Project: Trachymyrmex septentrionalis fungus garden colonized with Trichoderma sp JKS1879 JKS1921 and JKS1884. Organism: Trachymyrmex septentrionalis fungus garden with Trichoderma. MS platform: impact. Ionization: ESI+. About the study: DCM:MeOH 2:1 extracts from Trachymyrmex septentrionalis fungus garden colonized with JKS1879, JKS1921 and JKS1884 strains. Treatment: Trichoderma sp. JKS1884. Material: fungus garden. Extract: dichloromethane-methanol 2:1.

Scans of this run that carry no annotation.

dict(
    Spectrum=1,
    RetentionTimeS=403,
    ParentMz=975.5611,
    mz=[355.2017,440.2457,467.3073,497.2790,653.3657,738.4138,739.4240,769.4780,791.4663,792.4636,793.4713,807.4473,808.4470,851.4988,972.0428,972.5323,973.6005,975.5603],
    intensity=[12,21,7,20,13,22,10,12,55,36,13,9,9,16,7,13,7,100]
)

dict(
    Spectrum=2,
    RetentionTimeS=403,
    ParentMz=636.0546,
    mz=[169.1351,197.1292,199.1088,200.1150,209.1204,214.1190,242.1503,270.1456,271.1505,282.1812,283.1815,299.1703,355.1968,356.1989,384.2224,392.1745,395.2641,440.2501],
    intensity=[18,33,64,13,24,23,25,100,19,65,17,43,90,18,26,33,14,34]
)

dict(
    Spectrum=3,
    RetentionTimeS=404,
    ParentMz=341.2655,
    mz=[149.0931,197.0400,202.1070,207.1289,211.1570,245.1561,270.1385,282.3242,316.2112,324.3601,325.3821,341.2643],
    intensity=[3,4,4,4,4,3,4,8,4,10,4,100]
)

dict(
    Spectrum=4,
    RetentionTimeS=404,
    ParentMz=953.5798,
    mz=[270.1441,282.1815,355.1989,395.2639,440.2510,441.2546,523.3228,568.3077,652.3621,653.3617,654.3668,738.4114,739.4178,769.4825,770.4860,771.4881,851.5013,852.4988],
    intensity=[10,17,26,15,44,11,11,8,9,35,11,41,16,100,43,12,17,6]
)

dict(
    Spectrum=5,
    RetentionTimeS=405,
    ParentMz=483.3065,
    mz=[147.0462,163.0740,201.0894,260.1025,271.1684,283.1689,301.1433,309.2151,326.2174,340.3239,423.2482,424.2469,437.3011,438.3052,451.2852,465.2951,466.3147,483.3103],
    intensity=[20,45,19,15,12,12,22,14,11,14,89,15,61,15,12,16,17,100]
)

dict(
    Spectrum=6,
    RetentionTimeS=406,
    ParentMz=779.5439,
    mz=[163.0774,184.0733,309.2180,319.1763,319.2211,320.2256,339.1568,341.2077,423.2401,431.2349,437.3055,451.2849,465.2942,481.2917,483.3058,484.3102,485.3132,509.2885],
    intensity=[7,33,7,7,40,16,6,13,10,10,8,7,7,11,100,33,21,9]
)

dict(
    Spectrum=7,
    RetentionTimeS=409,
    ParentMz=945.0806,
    mz=[270.1431,282.1815,355.1969,375.2245,395.2656,440.2500,441.2527,481.2897,499.3047,652.3621,653.3649,654.3605,738.4152,739.4236,769.4832,770.4848,771.4826,851.5001],
    intensity=[8,15,30,10,14,27,9,8,10,9,27,9,27,12,100,37,9,9]
)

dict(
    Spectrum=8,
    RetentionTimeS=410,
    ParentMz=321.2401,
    mz=[99.0896,107.0904,109.0702,121.0983,135.0846,135.1141,145.1052,147.1197,149.0620,159.1178,174.1038,175.1522,183.1147,191.1044,201.1660,219.1387,229.1965,321.2419],
    intensity=[9,14,9,9,10,12,11,10,13,18,9,11,9,15,22,12,11,100]
)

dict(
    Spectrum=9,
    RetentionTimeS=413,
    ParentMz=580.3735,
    mz=[140.0718,229.0893,284.3341,285.3400,310.1588,377.2398,406.2082,407.2210,424.2208,425.2149,467.2995,478.3040,496.3159,497.3250,562.3563,563.3706,577.3458,580.3732],
    intensity=[7,6,42,10,11,6,9,9,41,8,6,23,53,13,22,9,6,100]
)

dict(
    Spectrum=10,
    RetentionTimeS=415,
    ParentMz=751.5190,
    mz=[159.1171,175.1039,177.1124,184.0798,185.1092,203.1413,221.1324,273.1829,284.3162,284.3442,335.2219,435.3007,438.2582,467.2960,479.2961,497.3291,749.4637,751.5195],
    intensity=[2,1,1,2,1,1,1,1,1,1,1,1,1,1,1,1,2,100]
)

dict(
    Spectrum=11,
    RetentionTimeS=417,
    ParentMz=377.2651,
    mz=[142.0792,157.1042,158.1096,159.1198,194.1104,195.1180,197.1350,209.1342,211.1490,221.1345,222.1402,235.1476,236.1573,249.1643,250.1715,251.1759,375.3021,377.2660],
    intensity=[9,100,18,38,9,15,13,17,10,11,12,20,9,36,36,20,29,13]
)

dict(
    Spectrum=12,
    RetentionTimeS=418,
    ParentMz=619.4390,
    mz=[287.9491,289.9442,331.9538,351.9584,352.9443,353.9540,371.9664,393.9690,413.9775,415.9701,455.9884,457.9809,475.9933,477.9898,540.0067,541.0084,558.0166,619.4388],
    intensity=[1,2,3,2,1,1,1,6,4,3,5,2,5,10,26,2,9,100]
)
